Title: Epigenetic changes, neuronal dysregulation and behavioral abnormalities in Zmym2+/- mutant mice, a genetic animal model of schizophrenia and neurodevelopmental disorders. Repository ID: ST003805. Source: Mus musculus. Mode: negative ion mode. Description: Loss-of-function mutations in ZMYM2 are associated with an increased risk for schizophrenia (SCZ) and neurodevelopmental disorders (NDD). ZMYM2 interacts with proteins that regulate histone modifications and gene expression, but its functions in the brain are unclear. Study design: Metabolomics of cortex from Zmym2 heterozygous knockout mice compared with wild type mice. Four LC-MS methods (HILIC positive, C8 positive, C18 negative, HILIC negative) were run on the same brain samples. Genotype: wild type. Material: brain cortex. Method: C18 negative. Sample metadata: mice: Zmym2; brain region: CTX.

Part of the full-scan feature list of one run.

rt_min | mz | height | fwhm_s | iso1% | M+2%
7.64 | 112.986 | 1.1e6 | 2 | - | -
7.64 | 88.988 | 5.3e5 | 3 | - | -
7.66 | 117.929 | 8.6e5 | 4 | - | -
7.67 | 122.976 | 8.9e5 | 3 | - | -
7.68 | 140.986 | 6.7e5 | 9 | - | -
7.68 | 112.986 | 1.2e6 | 5 | - | -
7.68 | 231.894 | 7.9e5 | 554 | - | -
7.68 | 98.956 | 6.6e5 | 4 | - | -
7.68 | 138.970 | 3.8e5 | 3 | - | -
7.70 | 117.929 | 8.6e5 | 1 | - | -
7.70 | 88.988 | 4.9e5 | 2 | - | -
7.73 | 353.233 | 1.4e6 | 3 | 20 | 3
7.73 | 122.976 | 8.7e5 | 2 | - | -
7.75 | 391.212 | 7.9e5 | 3 | 24 | 3
7.76 | 140.986 | 6.3e5 | 5 | - | -
7.76 | 117.929 | 9.4e5 | 4 | - | -
7.76 | 122.976 | 9.1e5 | 2 | - | -
7.76 | 98.956 | 6.3e5 | 2 | - | -
7.76 | 88.988 | 6.1e5 | 5 | - | -
7.78 | 114.934 | 4.6e5 | 36 | - | -
7.79 | 117.929 | 1.1e6 | 2 | - | -
7.80 | 112.986 | 1.2e6 | 5 | - | -
7.80 | 138.970 | 4.1e5 | 11 | - | -
7.80 | 87.925 | 6.0e5 | 9 | - | -
7.81 | 117.929 | 1.1e6 | 2 | - | -
7.81 | 174.956 | 2.0e6 | 169 | - | -
7.81 | 109.004 | 1.4e6 | 31 | - | -
7.81 | 98.956 | 6.5e5 | 4 | - | -
7.81 | 140.986 | 6.3e5 | 3 | - | -
7.81 | 129.976 | 6.0e5 | 172 | - | -
7.81 | 88.988 | 5.9e5 | 2 | - | -
7.81 | 143.915 | 3.3e5 | 543 | - | -
7.82 | 122.976 | 1.0e6 | 4 | - | -
7.87 | 98.956 | 6.3e5 | 2 | - | -
7.87 | 103.920 | 4.2e5 | 2 | - | -
7.87 | 87.925 | 5.7e5 | 7 | - | -
7.88 | 89.024 | 1.2e6 | 28 | - | -
7.88 | 140.986 | 5.9e5 | 3 | - | -
7.89 | 112.986 | 1.2e6 | 1 | - | -
7.89 | 98.956 | 6.5e5 | 7 | - | -
7.89 | 117.928 | 1.2e6 | 3 | - | -
7.89 | 122.976 | 9.3e5 | 4 | - | -
7.91 | 140.986 | 5.7e5 | 2 | - | -
7.93 | 351.217 | 3.5e5 | 3 | 19 | -
7.95 | 140.986 | 5.5e5 | 2 | - | -
7.95 | 117.929 | 1.2e6 | 3 | - | -
7.95 | 229.144 | 6.9e5 | 12 | - | -
7.96 | 138.970 | 3.8e5 | 12 | - | -
7.98 | 122.976 | 9.6e5 | 7 | - | -
7.98 | 87.925 | 6.0e5 | 4 | - | -
7.99 | 140.986 | 6.0e5 | 2 | - | -
7.99 | 88.988 | 5.5e5 | 4 | - | -
8.03 | 140.986 | 6.0e5 | 4 | - | -
8.04 | 96.969 | 3.7e5 | 6 | - | -
8.06 | 112.986 | 1.2e6 | 12 | - | -
8.06 | 122.976 | 8.8e5 | 3 | - | -
8.07 | 88.988 | 5.1e5 | 5 | - | -
8.11 | 98.956 | 6.1e5 | 2 | - | -
8.11 | 140.986 | 5.7e5 | 4 | - | -
8.12 | 98.956 | 5.9e5 | 3 | - | -
8.15 | 351.217 | 2.0e6 | 2 | 20 | 3
8.15 | 88.988 | 5.1e5 | 6 | - | -
8.16 | 333.207 | 9.9e5 | 3 | 20 | -
8.16 | 315.196 | 7.7e5 | 2 | 22 | -
8.16 | 233.118 | 4.8e5 | 3 | 17 | -
8.18 | 152.986 | 3.8e5 | 30 | - | -
8.19 | 112.986 | 1.2e6 | 3 | - | -
8.19 | 122.976 | 9.9e5 | 8 | - | -
8.19 | 98.956 | 5.9e5 | 2 | - | -
8.19 | 87.925 | 5.8e5 | 17 | - | -
8.19 | 140.986 | 5.7e5 | 3 | - | -
8.19 | 150.963 | 4.1e5 | 108 | - | -
8.21 | 140.986 | 6.1e5 | 1 | - | -
8.21 | 98.956 | 6.1e5 | 1 | - | -
8.23 | 122.976 | 9.4e5 | 3 | - | -
8.23 | 112.986 | 1.1e6 | 3 | 3 | -
8.23 | 98.956 | 6.7e5 | 18 | - | -
8.25 | 109.004 | 1.5e6 | 9 | - | -
8.25 | 88.988 | 4.9e5 | 2 | - | -
8.27 | 215.165 | 7.1e5 | 11 | - | -
8.27 | 122.976 | 8.4e5 | 2 | - | -
8.29 | 433.220 | 3.6e5 | 3 | 25 | -
8.29 | 347.222 | 7.3e5 | 3 | 21 | -
8.30 | 112.986 | 1.2e6 | 5 | - | -
8.30 | 118.918 | 9.2e5 | 27 | - | -
8.30 | 87.925 | 5.7e5 | 19 | - | -
8.30 | 88.988 | 5.0e5 | 3 | - | -
8.30 | 140.986 | 5.7e5 | 4 | - | -
8.31 | 305.082 | 6.0e5 | 3 | 21 | -
8.34 | 89.024 | 1.2e6 | 5 | - | -
8.34 | 122.976 | 9.3e5 | 5 | - | -
8.35 | 109.004 | 1.8e6 | 4 | - | -
8.38 | 188.912 | 3.7e5 | 528 | - | -
8.38 | 89.024 | 1.1e6 | 1 | - | -
8.40 | 109.004 | 1.6e6 | 3 | - | -
8.40 | 138.970 | 4.1e5 | 207 | - | -
8.41 | 112.986 | 1.1e6 | 7 | - | -
8.41 | 118.918 | 1.0e6 | 5 | - | -
8.41 | 122.976 | 9.8e5 | 5 | - | -
8.41 | 140.986 | 5.8e5 | 6 | - | -
